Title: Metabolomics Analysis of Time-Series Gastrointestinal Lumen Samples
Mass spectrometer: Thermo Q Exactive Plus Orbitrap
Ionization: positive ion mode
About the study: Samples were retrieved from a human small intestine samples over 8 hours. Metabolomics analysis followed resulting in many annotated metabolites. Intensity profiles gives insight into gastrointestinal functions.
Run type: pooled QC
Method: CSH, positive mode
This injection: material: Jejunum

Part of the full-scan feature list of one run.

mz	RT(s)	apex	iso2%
142.0043	162	2.8e5	-
142.9968	162	2.4e5	-
716.5534	162	2.1e5	-
709.5623	162	2.1e5	-
741.6267	162	1.6e5	-
538.3890	163	3.4e5	-
672.5289	163	1.6e5	-
198.1775	163	2.7e5	-
577.2298	163	1.9e5	-
492.2951	163	1.6e5	-
214.1025	164	7.8e5	-
765.6447	164	6.1e5	-
441.2540	164	5.3e5	-
1464.1405	164	4.6e5	31
142.0043	164	3.3e5	-
760.5411	164	3.2e5	-
1107.8461	164	2.9e5	-
247.2432	164	2.1e5	-
283.2645	164	2.0e5	-
822.7033	164	2.0e5	-
1463.1388	164	1.6e5	-
402.3595	164	1.6e5	-
737.6133	164	9.0e5	-
349.2129	164	4.3e5	-
447.2713	164	3.7e5	-
765.5468	164	3.0e5	-
797.5482	164	2.9e5	-
767.4774	164	2.6e5	-
628.5026	164	2.4e5	-
322.2753	164	1.8e5	-
140.0687	165	5.9e5	-
236.1686	165	5.0e5	-
149.0239	165	3.0e5	-
699.4901	165	2.0e5	-
721.5810	165	1.9e5	-
139.1235	165	6.4e5	-
759.5376	165	6.4e5	-
417.2004	165	4.1e5	-
584.4755	165	3.2e5	-
808.6873	165	2.6e5	-
442.2577	165	1.5e5	-
509.2418	166	4.7e5	-
437.3472	166	2.0e5	-
1108.8485	166	1.9e5	-
485.1880	166	1.5e5	-
540.4491	166	3.4e5	-
349.2753	166	2.5e5	-
547.1593	166	2.0e5	-
343.3334	167	2.1e5	-
196.1622	167	1.6e5	-
442.3544	167	2.8e5	-
414.3230	168	3.9e5	-
496.4225	168	3.5e5	-
220.9352	168	2.6e5	-
278.8944	168	1.7e5	-
288.9233	168	5.3e5	-
435.2527	168	3.4e5	-
356.9108	168	2.4e5	-
418.3122	168	1.9e5	-
424.8984	168	1.6e5	-
346.8825	168	1.5e5	-
430.9154	168	1.5e5	-
216.9236	168	2.3e5	-
362.9278	168	1.8e5	-
226.9523	169	6.3e5	-
358.3328	169	3.6e5	-
452.3964	169	3.1e5	-
139.1235	169	6.6e5	-
214.0679	169	1.7e5	-
341.3179	169	1.6e5	-
214.0747	170	4.4e5	-
387.1837	170	2.5e5	-
523.1590	170	1.5e5	-
313.2750	170	1.4e5	-
496.3418	170	7.3e5	-
274.2752	170	4.6e5	-
585.2732	170	3.2e5	-
408.3701	170	2.7e5	-
779.6363	170	1.9e5	-
318.2419	171	1.7e5	-
437.2419	171	3.9e5	-
675.4898	171	3.4e5	-
298.2752	171	3.1e5	-
1031.7844	171	2.3e5	-
415.2131	171	1.5e5	-
737.6135	172	1.1e6	-
764.5492	172	1.1e6	-
236.1685	172	8.3e5	-
247.2430	172	7.3e5	-
797.5486	172	6.4e5	16
471.3447	172	6.1e5	-
493.3269	172	5.6e5	-
441.2540	172	4.9e5	-
554.4224	172	4.3e5	-
402.3595	172	4.2e5	-
759.5375	172	3.8e5	-
1121.8413	172	3.4e5	-
283.2645	172	3.2e5	-
732.5692	172	2.3e5	-
787.5194	172	2.2e5	-
400.3243	172	2.0e5	-
308.2960	172	1.6e5	-
185.8876	172	1.6e5	-
336.2521	172	1.6e5	-
363.3092	172	1.6e5	-
256.2282	172	3.8e5	-
200.1927	172	1.8e5	-
781.5195	172	1.7e5	-
469.3441	173	3.8e5	-
196.1803	173	2.0e5	-
254.2126	173	1.6e5	-
214.1061	173	4.0e5	-
509.2419	173	3.2e5	-
808.6870	173	2.3e5	-
515.2587	173	2.0e5	-
678.4731	173	1.6e5	-
214.0306	174	5.0e5	-
460.2710	174	1.7e5	-
193.1595	175	9.1e5	-
208.1705	175	8.9e5	-
173.1332	175	8.5e5	-
227.2125	175	8.2e5	-
793.6310	175	7.2e5	-
211.1703	175	7.2e5	-
191.1436	175	7.1e5	-
417.3701	175	6.4e5	-
175.1488	175	6.0e5	-
163.1487	175	4.4e5	-
266.1735	175	4.2e5	-
445.4017	175	3.4e5	-
198.1774	175	2.9e5	-
362.3042	175	2.7e5	-
210.1860	175	2.3e5	-
368.3173	175	1.9e5	-
221.1757	175	1.9e5	-
214.0711	175	1.9e5	-
406.2947	175	1.8e5	-
131.0860	175	1.6e5	-
214.1462	175	5.7e5	-
236.1629	175	2.7e5	-
286.2387	175	2.0e5	-
181.1593	175	1.9e5	-
266.1530	175	1.7e5	-
188.0549	176	2.2e5	-
284.2961	176	2.1e5	-
196.1807	177	1.8e5	-
187.0582	177	1.7e5	-
352.8990	178	1.7e5	-
198.1967	178	1.4e5	-
214.0643	178	1.4e5	-
356.9108	179	2.4e5	-
278.8944	179	1.9e5	-
383.2571	179	1.8e5	-
456.3490	179	1.7e5	-
711.5770	179	1.6e5	-
288.9232	179	6.0e5	-
420.8867	179	1.7e5	-
256.2282	180	2.0e5	-
559.3979	180	7.5e5	-
545.3818	180	7.3e5	-
574.4337	180	5.2e5	-
539.3004	180	4.5e5	-
381.3010	180	3.7e5	17
220.9352	180	2.8e5	-
158.9647	180	1.9e5	-
532.3869	180	1.8e5	-
441.3228	180	1.7e5	-
414.2712	180	1.6e5	-
283.2756	180	1.5e5	-
216.9236	181	3.2e5	-
362.9276	181	2.6e5	-
388.3957	181	1.8e5	-
430.9153	181	2.1e5	-
226.9523	182	8.6e5	-
424.2841	182	7.6e5	-
444.3814	182	6.8e5	-
236.1628	182	2.5e5	-
193.1595	183	9.1e5	-
209.1546	183	8.5e5	-
793.6313	183	7.4e5	-
211.1703	183	7.2e5	-
175.1488	183	6.9e5	-
208.1705	183	6.9e5	-
173.1332	183	5.4e5	-
417.3701	183	5.2e5	-
214.0304	183	4.6e5	-
181.1594	183	4.6e5	-
214.1447	183	4.5e5	-
163.1486	183	4.1e5	-
227.2125	183	3.9e5	-
445.4017	183	2.8e5	-
368.3164	183	2.3e5	-
245.1757	183	2.1e5	-
227.1649	183	1.9e5	-
286.2387	183	1.9e5	-
334.3112	183	1.7e5	-
340.3226	183	1.6e5	-
266.1737	183	8.7e5	-
221.1758	183	6.8e5	-
191.1436	183	4.9e5	-
497.2419	183	4.7e5	-
220.1680	183	3.2e5	-
222.1843	183	2.9e5	-
565.2297	183	2.7e5	-
686.5441	183	2.3e5	-
294.1688	183	2.1e5	-
192.1392	183	1.9e5	-
798.7025	184	2.7e5	-
328.3225	184	2.2e5	-
507.3336	184	2.1e5	-
770.6712	184	1.5e5	-
643.5647	184	1.5e5	-
740.5490	184	9.8e5	-
140.0687	184	7.0e5	-
253.2537	184	6.8e5	-
773.5483	184	5.9e5	-
236.1686	184	5.4e5	-
580.4961	184	4.7e5	-
1085.8408	184	3.7e5	-
642.5174	184	3.1e5	-
735.5372	184	2.3e5	-
415.2616	184	1.9e5	-
763.5183	184	1.8e5	-
294.2441	184	1.7e5	-
425.2420	184	1.5e5	-
552.4049	185	7.5e5	-
383.2572	185	7.0e5	-
214.1493	185	5.9e5	-
741.6447	185	5.8e5	-
429.2539	185	3.6e5	-
784.6872	185	3.4e5	-
271.2642	185	2.7e5	-
390.3593	185	2.1e5	-
503.2588	185	2.1e5	-
214.1129	185	1.9e5	-
855.5791	185	1.8e5	-
598.4898	185	3.5e5	-
369.3528	185	1.7e5	-
511.2851	186	2.7e5	-
332.2960	186	2.6e5	-
341.3176	186	2.3e5	-
336.2523	186	1.8e5	-
283.2757	186	1.7e5	-
554.4651	186	3.0e5	-
430.3333	186	2.8e5	-
343.3332	186	2.6e5	-
214.1061	186	5.1e5	-
533.2822	186	4.9e5	-
474.3808	186	3.3e5	-
187.0624	186	2.4e5	-
214.0342	187	5.8e5	-
451.3048	187	4.3e5	-
510.4384	187	3.4e5	-
379.2835	187	1.5e5	-
509.3848	187	5.3e5	-
446.3496	187	3.7e5	-
447.3494	187	2.0e5	-
294.9401	187	1.7e5	-
395.2783	188	3.4e5	-
466.4123	188	3.1e5	-
188.0549	188	2.1e5	-
226.9523	188	9.6e5	-
356.9107	188	2.4e5	-
278.8944	188	1.9e5	-
424.8981	188	1.6e5	-
288.9232	189	5.0e5	-
216.9235	189	3.7e5	-
214.1448	189	3.3e5	-
422.3857	189	2.1e5	-
420.8866	189	1.9e5	-
352.8990	189	1.7e5	-
196.1809	189	1.6e5	-
430.9154	190	2.8e5	-
220.9352	190	2.5e5	-
429.2415	190	2.0e5	-
472.9040	190	1.7e5	-
225.2101	190	1.5e5	-
362.9278	190	3.2e5	-
435.3236	190	1.7e5	-
249.1857	191	6.1e5	-
438.3503	191	2.0e5	-
557.2694	191	8.4e5	-
356.2808	191	6.6e5	-
519.3728	191	6.3e5	-
561.4197	191	6.0e5	-
340.3949	191	4.8e5	-
350.2553	191	2.8e5	-
198.1774	191	2.6e5	-
526.4124	191	2.0e5	-
531.3681	191	1.6e5	-
575.4356	192	4.0e5	-
241.1744	192	2.2e5	-
496.2966	192	1.6e5	-
551.2528	192	4.1e5	-
483.2646	192	9.6e5	-
236.1684	192	8.2e5	-
460.3452	192	7.6e5	-
443.3497	192	6.6e5	-
465.3012	192	6.2e5	-
1224.8909	192	5.0e5	-
214.0713	192	3.3e5	-
464.3048	192	2.6e5	-
396.3485	192	2.5e5	-
266.2569	192	2.3e5	-
210.1106	192	2.3e5	-
422.4564	192	1.7e5	-
265.2536	193	7.4e5	-
840.6405	193	6.5e5	41
844.5988	193	6.4e5	-
363.2544	193	5.6e5	-
1646.1780	193	5.2e5	-
506.2725	193	4.9e5	-
881.5691	193	3.0e5	-
486.4168	193	1.2e6	-
393.2914	193	6.9e5	-
214.1471	193	6.4e5	-
619.2402	193	2.5e5	-
472.4017	194	4.0e5	-
811.5733	195	4.9e5	-
226.9523	195	9.6e5	-
288.9232	195	3.7e5	-
362.9276	195	2.9e5	-
429.2418	195	2.6e5	-
214.0714	195	2.3e5	-
341.3177	195	2.1e5	-
220.9352	195	1.7e5	-
394.3027	195	1.7e5	-
294.9402	195	1.5e5	-
458.4221	196	4.5e5	-
472.4379	196	4.5e5	-
465.3788	196	4.0e5	-
216.9236	196	3.4e5	-
343.3332	196	2.8e5	-
450.3594	196	2.6e5	-
494.4128	196	2.4e5	-
283.2757	196	1.5e5	-
336.2909	196	8.8e5	-
388.3437	196	5.9e5	-
747.5949	196	5.3e5	-
457.1868	196	2.7e5	-
158.9647	196	2.5e5	-
525.1744	196	1.7e5	-
332.2936	196	9.1e5	-
310.3116	196	8.0e5	-
214.0365	196	4.3e5	-
546.3555	196	2.6e5	-
725.5327	196	2.5e5	-
196.1598	196	1.5e5	-
389.1991	197	6.3e5	-
453.3203	197	5.6e5	-
393.2372	197	3.7e5	-
607.3603	197	3.5e5	-
570.4024	197	3.1e5	-
329.2346	197	2.4e5	-
405.1714	197	1.9e5	-
425.3063	197	1.6e5	-
236.1685	197	1.0e6	-
585.3784	197	6.4e5	-
367.2832	197	4.2e5	-
396.2337	197	2.0e5	-
369.3529	197	2.0e5	-
220.1682	197	1.9e5	-
390.2807	197	1.7e5	-
408.2434	197	1.5e5	-
282.2803	198	6.4e5	-
367.2170	198	6.0e5	-
378.2102	198	5.4e5	-
655.4885	198	4.6e5	-
210.1108	198	4.5e5	-
379.2834	198	4.2e5	-
353.2674	198	3.6e5	-
496.3418	198	3.3e5	-
125.9867	198	3.0e5	-
218.1522	198	2.9e5	-
804.4854	198	2.8e5	-
782.5039	198	2.5e5	-
687.4215	198	2.3e5	-
582.3788	198	2.3e5	-
187.0582	198	2.1e5	-
283.2645	198	2.0e5	-
302.2465	198	2.0e5	-
524.3730	198	2.0e5	-
604.3603	198	1.8e5	-
673.4561	198	1.7e5	-
300.2909	198	1.7e5	-
699.4549	198	1.6e5	-
614.4111	198	1.5e5	-
503.3726	198	1.5e5	-
538.4252	198	1.5e5	-
609.4853	198	1.1e6	-
304.2622	198	1.1e6	-
320.2572	198	7.8e5	-
395.2158	198	7.2e5	-
280.2646	198	7.2e5	-
357.3376	198	6.2e5	-
402.3957	198	4.5e5	-
336.2521	198	3.7e5	-
279.3057	198	3.4e5	-
318.2418	198	3.2e5	-
447.3469	198	3.0e5	-
